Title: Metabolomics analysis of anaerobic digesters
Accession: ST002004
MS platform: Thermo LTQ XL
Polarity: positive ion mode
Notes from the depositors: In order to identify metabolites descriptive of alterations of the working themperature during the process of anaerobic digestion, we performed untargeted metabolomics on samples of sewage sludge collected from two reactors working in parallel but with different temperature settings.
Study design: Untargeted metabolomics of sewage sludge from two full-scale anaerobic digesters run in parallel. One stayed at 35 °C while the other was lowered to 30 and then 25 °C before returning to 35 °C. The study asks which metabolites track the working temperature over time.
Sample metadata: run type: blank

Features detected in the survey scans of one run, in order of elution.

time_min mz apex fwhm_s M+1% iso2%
13.76 328.320 6.3e3 7 - -
13.77 200.015 2.0e4 19 - -
13.77 118.086 1.9e4 6 - -
13.77 330.897 1.4e4 10 - -
13.77 301.984 1.2e4 18 - -
13.77 200.105 1.2e4 23 - -
13.77 355.945 9.9e3 23 - -
13.77 274.274 9.0e3 12 - -
13.77 98.966 4.9e3 7 - -
13.79 139.989 1.4e4 25 - -
13.79 286.106 1.4e4 20 - -
13.79 228.494 9.2e3 10 - -
13.79 282.013 9.1e3 14 - -
13.79 181.031 7.0e3 7 - -
13.80 158.012 2.5e5 9 - -
13.80 146.093 2.0e4 12 - -
13.80 268.098 1.8e4 5 - -
13.80 286.483 5.2e3 5 - -
13.82 200.018 3.5e4 9 - -
13.82 200.042 2.0e4 21 - -
13.82 177.006 1.6e4 19 - -
13.82 109.076 8.4e3 6 - -
13.83 546.400 1.3e4 15 - -
13.83 463.303 9.6e3 13 - -
13.83 568.332 9.5e3 5 - -
13.83 131.162 7.7e3 8 - -
13.83 60.045 6.8e3 8 - -
13.86 98.975 3.8e4 13 - -
13.86 288.117 1.3e4 14 - -
13.88 257.968 1.3e4 17 - -
13.88 192.544 1.0e4 7 - -
13.88 98.000 7.8e3 10 - -
13.89 178.125 3.8e4 61 - -
13.89 320.978 1.1e4 30 - -
13.89 284.084 9.5e3 6 - -
13.89 199.180 6.8e3 4 - -
13.91 158.985 1.9e4 20 - -
13.91 139.991 1.6e4 9 - -
13.91 335.959 7.5e3 9 - -
13.92 120.966 1.8e4 7 - -
13.94 164.106 5.5e4 13 - -
13.94 324.061 1.2e4 20 - -
13.95 158.012 2.3e5 13 - -
13.95 164.107 9.1e4 22 - -
13.95 200.027 4.0e4 44 - -
13.95 200.018 3.7e4 16 - -
13.95 164.124 1.4e4 12 - -
13.95 419.276 9.6e3 16 - -
13.97 286.107 1.7e4 14 - -
13.97 165.116 1.1e4 14 - -
13.97 228.494 1.0e4 7 - -
13.98 326.068 1.9e4 20 - -
13.98 164.080 1.8e4 37 - -
13.98 146.094 1.7e4 13 - -
13.98 139.993 6.3e3 6 - -
14.00 200.019 3.4e4 13 - -
14.00 524.306 1.8e4 16 - -
14.00 60.057 1.4e4 7 - -
14.00 200.063 9.1e3 17 - -
14.00 59.053 7.0e3 18 - -
14.01 286.121 1.7e4 24 - -
14.03 268.098 2.7e4 4 30 -
14.03 164.122 1.3e4 20 - -
14.03 330.897 1.2e4 11 - -
14.03 256.954 1.2e4 20 - -
14.03 301.984 1.0e4 10 - -
14.03 155.154 1.0e4 29 - -
14.03 274.274 7.9e3 4 - -
14.03 82.970 6.9e3 7 - -
14.04 165.109 3.1e5 20 - -
14.04 118.086 2.2e4 8 - -
14.04 81.520 1.6e4 20 - -
14.04 157.997 8.8e3 9 - -
14.06 59.059 2.9e4 12 - -
14.06 277.104 8.1e3 14 - -
14.07 112.896 1.8e4 13 - -
14.07 256.951 1.8e4 6 - -
14.07 104.107 1.3e4 18 - -
14.07 419.276 8.5e3 13 - -
14.09 164.094 1.0e4 6 - -
14.10 164.140 1.7e4 37 - -
14.10 123.089 7.5e3 11 - -
14.13 81.988 5.9e4 32 - -
14.13 212.087 1.1e4 25 - -
14.15 200.018 3.9e4 17 - -
14.15 286.121 1.7e4 10 - -
14.16 232.929 1.2e4 14 - -
14.16 267.172 7.4e3 8 - -
14.16 257.977 7.2e3 5 - -
14.16 356.938 6.7e3 6 - -
14.18 164.104 4.0e4 18 - -
14.18 411.322 6.7e3 11 - -
14.19 98.975 4.3e4 7 - -
14.19 288.118 1.3e4 20 - -
14.19 112.896 1.3e4 5 - -
14.19 199.001 1.1e4 29 - -
14.19 256.939 9.9e3 19 - -
14.19 109.076 9.5e3 6 - -
14.19 105.042 8.7e3 19 - -
14.20 325.073 2.7e4 23 - -
14.20 164.099 1.7e4 21 - -
14.20 192.544 1.4e4 7 - -
14.20 262.042 1.3e4 5 - -
14.20 59.062 1.1e4 6 - -
14.22 324.061 1.3e4 24 - -
14.22 218.974 1.2e4 47 - -
14.23 158.001 1.2e4 10 - -
14.23 222.026 1.2e4 22 - -
14.23 83.060 1.2e4 11 - -
14.23 139.988 7.5e3 10 - -
14.23 155.154 7.5e3 13 - -
14.25 158.996 3.7e5 5 - -
14.25 165.109 3.2e5 19 - -
14.28 74.096 1.2e5 63 - -
14.28 98.975 2.8e4 4 - -
14.28 114.091 1.6e4 7 - -
14.29 146.980 1.3e4 51 - -
14.29 458.350 1.1e4 5 - -
14.32 479.276 5.2e4 25 - -
14.32 166.114 1.7e4 23 - -
14.32 199.180 1.1e4 15 - -
14.32 109.076 6.7e3 6 - -
14.34 256.951 2.1e4 11 - -
14.35 124.087 8.8e3 19 - -
14.35 369.507 8.4e3 13 - -
14.35 114.893 6.6e3 23 - -
14.37 158.012 2.8e5 17 - -
14.37 200.016 3.2e4 5 - -
14.37 112.896 1.9e4 10 - -
14.37 321.131 1.1e4 12 - -
14.37 365.477 1.1e4 5 - -
14.37 302.305 8.6e3 10 - -
14.38 278.955 2.0e4 11 - -
14.38 98.964 6.6e3 12 - -
14.40 158.985 2.3e4 12 - -
14.40 81.520 1.5e4 20 - -
14.40 268.103 1.4e4 36 - -
14.40 72.879 8.2e3 8 - -
14.40 107.055 6.7e3 15 - -
14.40 105.042 5.8e3 6 - -
14.41 59.061 2.0e4 10 - -
14.41 158.001 1.1e4 11 - -
14.41 391.284 1.1e4 47 - -
14.43 256.939 1.3e4 39 - -
14.43 228.493 1.1e4 13 - -
14.43 590.425 1.0e4 7 - -
14.43 257.977 1.0e4 9 - -
14.43 463.303 9.7e3 38 - -
14.43 221.022 9.6e3 20 - -
14.44 164.113 6.6e4 19 - -
14.44 199.001 1.0e4 48 - -
14.46 98.975 5.4e4 4 - -
14.46 139.991 1.4e4 11 - -
14.46 306.263 1.1e4 20 - -
14.46 274.274 1.0e4 20 - -
14.46 164.125 9.8e3 12 - -
14.46 198.483 9.2e3 12 - -
14.47 158.012 2.6e5 7 - -
14.47 237.969 6.3e3 6 - -
14.49 59.061 2.5e4 12 - -
14.49 167.110 1.2e4 15 - -
14.49 131.162 7.9e3 6 - -
14.50 259.060 6.9e3 8 - -
14.50 300.024 6.5e3 10 - -
14.52 184.045 5.7e4 23 20 -
14.52 307.488 2.2e4 21 - -
14.52 164.120 1.8e4 14 - -
14.52 326.068 1.6e4 18 - -
14.52 200.013 1.3e4 7 - -
14.52 305.087 1.2e4 8 - -
14.52 267.172 9.6e3 18 - -
14.52 200.007 9.4e3 7 - -
14.52 162.989 9.1e3 10 - -
14.52 59.047 8.4e3 81 - -
14.53 98.975 4.7e4 4 - -
14.53 180.978 4.7e4 106 - -
14.53 419.276 1.3e4 7 - -
14.53 365.969 1.2e4 9 - -
14.53 83.060 9.5e3 12 - -
14.55 202.056 1.2e4 15 - -
14.55 288.117 1.1e4 20 - -
14.55 212.087 8.3e3 15 - -
14.56 282.013 2.3e4 33 - -
14.56 165.050 2.1e4 28 - -
14.56 568.333 1.0e4 8 - -
14.56 324.061 8.7e3 11 - -
14.56 130.058 8.3e3 10 - -
14.56 499.373 7.2e3 8 - -
14.58 183.061 2.3e4 38 - -
14.58 200.042 2.1e4 6 - -
14.58 301.008 1.7e4 46 - -
14.58 243.287 1.1e4 12 - -
14.59 233.078 8.4e3 10 - -
14.61 391.284 1.2e4 26 - -
14.61 320.523 1.2e4 21 - -
14.61 232.929 1.1e4 26 - -
14.62 268.097 2.1e4 29 - -
14.62 240.999 2.0e4 71 - -
14.62 146.099 1.3e4 20 - -
14.62 286.483 1.2e4 4 - -
